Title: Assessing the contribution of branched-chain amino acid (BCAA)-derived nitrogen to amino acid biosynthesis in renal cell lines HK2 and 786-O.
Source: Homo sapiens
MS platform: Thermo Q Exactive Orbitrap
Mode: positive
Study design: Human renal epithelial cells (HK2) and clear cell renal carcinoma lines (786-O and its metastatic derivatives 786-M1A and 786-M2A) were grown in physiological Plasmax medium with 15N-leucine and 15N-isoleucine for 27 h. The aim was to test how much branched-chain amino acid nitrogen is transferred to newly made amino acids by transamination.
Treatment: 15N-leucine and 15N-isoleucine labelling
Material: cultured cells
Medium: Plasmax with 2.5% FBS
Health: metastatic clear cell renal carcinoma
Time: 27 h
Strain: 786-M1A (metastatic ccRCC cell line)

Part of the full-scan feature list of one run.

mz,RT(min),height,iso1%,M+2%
83.060,0.22,1.8e6,-,-
83.060,0.44,1.9e6,-,-
84.044,0.98,1.2e6,-,-
100.112,1.04,1.4e6,-,-
144.982,1.21,1.0e7,-,-
146.980,1.21,4.4e6,-,-
234.076,1.35,4.5e6,6,5
492.322,1.37,3.1e6,29,4
680.477,1.41,2.0e6,44,-
748.522,1.41,1.4e6,47,-
724.524,1.43,1.5e6,46,16
536.163,1.43,1.4e6,46,30
554.174,1.43,1.2e6,43,36
391.283,1.45,1.2e8,27,4
149.023,1.45,1.5e7,8,-
413.264,1.45,3.4e6,28,-
190.049,1.45,2.9e6,10,-
81.392,1.45,1.9e6,-,-
494.346,1.45,1.8e6,32,36
741.476,1.45,1.4e6,66,-
675.438,1.45,1.4e6,80,-
389.111,1.45,1.3e6,28,22
719.464,1.45,1.3e6,87,-
631.411,1.45,1.2e6,69,-
732.550,1.48,7.7e7,44,12
730.535,1.48,2.0e7,44,-
746.565,1.48,1.1e7,46,12
744.550,1.48,5.8e6,46,-
279.158,1.48,4.6e6,14,-
718.571,1.48,3.5e6,47,11
718.535,1.48,3.3e6,47,-
744.586,1.48,2.8e6,45,-
746.601,1.48,2.8e6,51,11
728.519,1.48,2.3e6,43,-
81.393,1.48,2.1e6,-,-
716.556,1.48,2.0e6,46,-
653.424,1.48,1.7e6,52,-
697.451,1.48,1.3e6,83,-
704.520,1.50,8.7e6,46,-
706.535,1.50,7.0e6,43,11
81.394,1.50,2.0e6,-,-
350.289,1.50,2.0e6,21,-
394.315,1.50,1.8e6,19,-
438.341,1.50,1.6e6,22,-
678.504,1.50,1.5e6,43,15
227.200,1.50,1.2e6,-,-
720.549,1.50,1.2e6,56,-
703.572,1.52,1.1e7,42,12
701.556,1.52,2.1e6,44,-
676.451,1.52,1.3e6,38,-
414.283,1.54,7.1e6,27,4
397.257,1.54,2.1e6,23,-
675.541,1.54,1.8e6,43,13
650.436,1.54,1.6e6,44,-
672.406,1.54,1.4e6,75,-
530.284,1.54,1.3e6,35,25
341.195,1.56,2.6e6,23,-
315.173,1.56,2.6e6,25,-
606.368,1.56,2.1e6,52,-
584.354,1.56,1.9e6,63,-
628.380,1.56,1.8e6,65,-
650.393,1.56,1.6e6,65,-
183.077,1.58,3.0e6,-,-
562.342,1.58,1.9e6,51,-
692.404,1.58,1.9e6,31,-
540.328,1.58,1.6e6,50,-
163.075,1.58,1.4e6,-,-
608.385,1.58,1.3e6,-,-
502.291,1.58,1.2e6,-,-
648.378,1.60,2.8e6,31,-
328.195,1.60,1.4e6,-,-
518.316,1.60,1.3e6,46,-
560.326,1.63,3.6e6,27,-
604.352,1.63,3.2e6,30,-
434.338,1.63,3.1e6,26,-
522.353,1.63,2.9e6,30,-
520.331,1.63,1.7e6,23,-
294.154,1.63,1.7e6,-,-
524.369,1.63,1.5e6,31,-
564.357,1.63,1.5e6,24,-
480.343,1.63,1.5e6,33,-
284.169,1.63,1.4e6,-,-
277.127,1.63,1.2e6,-,-
516.300,1.65,3.5e6,27,-
496.338,1.65,3.4e6,28,-
432.279,1.65,2.8e6,19,-
476.305,1.65,2.0e6,19,-
466.327,1.65,1.7e6,34,-
190.089,1.67,5.3e6,-,-
388.253,1.67,3.9e6,18,-
472.274,1.67,3.4e6,21,-
344.227,1.69,6.1e6,16,-
343.294,1.69,4.7e6,19,-
428.247,1.69,3.2e6,-,-
300.201,1.71,7.7e6,12,-
283.174,1.71,3.1e6,-,-
384.221,1.71,2.3e6,13,-
402.232,1.71,1.7e6,20,-
176.073,1.73,2.5e7,7,4
162.058,1.73,2.1e7,6,5
239.148,1.73,7.4e6,13,-
219.079,1.73,6.6e6,8,-
233.095,1.73,5.6e6,9,-
314.180,1.73,3.8e6,11,-
256.174,1.73,3.3e6,10,-
270.154,1.73,3.2e6,-,-
358.206,1.73,2.9e6,15,-
253.127,1.73,2.7e6,-,-
261.120,1.73,1.4e6,-,-
340.195,1.73,1.2e6,-,-
328.159,1.73,1.2e6,-,-
185.096,1.75,4.1e7,10,1
110.065,1.75,2.8e7,8,-
123.096,1.75,7.6e6,9,-
195.122,1.75,4.2e6,8,-
213.073,1.75,2.6e6,-,-
209.101,1.75,1.8e6,-,-
205.063,1.75,1.6e6,-,-
191.091,1.75,1.6e6,-,-
184.090,1.75,1.5e6,-,-
369.350,1.78,3.1e6,28,-
207.078,1.78,1.6e6,-,-
139.017,1.78,1.3e6,-,-
190.107,1.80,9.6e6,8,-
148.042,1.80,2.8e6,-,-
216.066,1.80,1.9e6,-,-
100.112,1.80,1.9e6,-,-
242.099,1.82,1.9e7,10,1
171.112,1.82,1.4e7,8,-
104.070,1.82,1.0e7,5,-
246.169,1.82,9.7e6,12,-
220.117,1.84,8.9e7,10,1
202.107,1.84,1.6e6,11,-
194.084,1.86,7.8e6,7,4
234.076,1.88,1.0e7,8,5
212.094,1.90,4.4e7,7,4
232.153,1.90,2.1e7,11,-
141.113,1.90,2.3e6,6,-
111.066,1.90,2.0e6,-,-
250.050,1.90,1.3e6,7,9
146.165,1.92,3.2e6,8,-
139.017,1.95,1.3e6,-,-
300.288,2.01,1.3e6,20,-
128.953,2.27,1.5e6,-,-
83.060,2.52,2.4e6,-,-
233.914,2.52,1.8e6,-,-
84.044,2.54,1.3e6,4,-
235.912,2.58,1.7e6,6,20
148.042,2.61,2.2e6,14,13
233.095,2.61,2.0e6,10,-
162.058,2.63,1.9e7,6,-
239.138,2.63,1.3e7,13,-
219.079,2.63,7.1e6,-,-
261.120,2.63,6.6e6,13,-
124.087,2.63,5.3e6,6,4
123.055,2.63,4.8e6,8,-
229.060,2.63,3.1e6,9,-
413.149,2.63,2.5e6,21,-
355.062,2.63,2.0e6,23,-
314.180,2.63,1.8e6,-,-
230.151,2.63,1.6e6,-,-
229.154,2.63,1.4e6,-,-
185.096,2.65,6.5e7,10,1
110.065,2.65,4.2e7,7,-
326.377,2.65,2.1e7,23,3
123.096,2.65,1.2e7,8,3
148.042,2.65,6.6e6,5,4
205.063,2.65,4.7e6,7,-
298.096,2.65,3.5e6,10,6
101.071,2.65,3.3e6,-,-
298.346,2.65,3.2e6,23,-
209.101,2.65,2.9e6,8,-
184.090,2.65,2.3e6,-,-
270.154,2.65,2.0e6,-,-
207.078,2.65,1.9e6,10,-
158.153,2.65,1.9e6,-,-
253.127,2.65,1.7e6,-,-
109.058,2.65,1.6e6,16,-
284.294,2.65,1.3e6,15,-
204.122,2.65,1.2e6,-,-
167.086,2.65,1.2e6,13,-
118.086,2.67,7.8e6,7,-
332.330,2.67,6.0e6,26,3
342.372,2.67,2.9e6,26,-
246.169,2.69,3.1e7,14,1
234.076,2.71,2.8e6,7,6
83.060,2.71,2.0e6,-,-
244.153,2.75,1.3e6,13,-
304.299,2.86,1.6e7,22,2
220.117,2.88,1.4e8,10,1
242.099,2.88,2.7e7,10,1
202.107,2.88,2.6e6,10,-
124.087,2.88,2.0e6,-,-
83.060,2.88,1.8e6,-,-
232.153,2.90,7.2e7,12,1
100.112,2.92,1.2e6,-,-
101.071,2.95,1.4e6,-,-
124.087,3.12,1.9e6,-,-
268.103,3.14,3.0e6,11,3
83.060,3.21,2.0e6,-,-
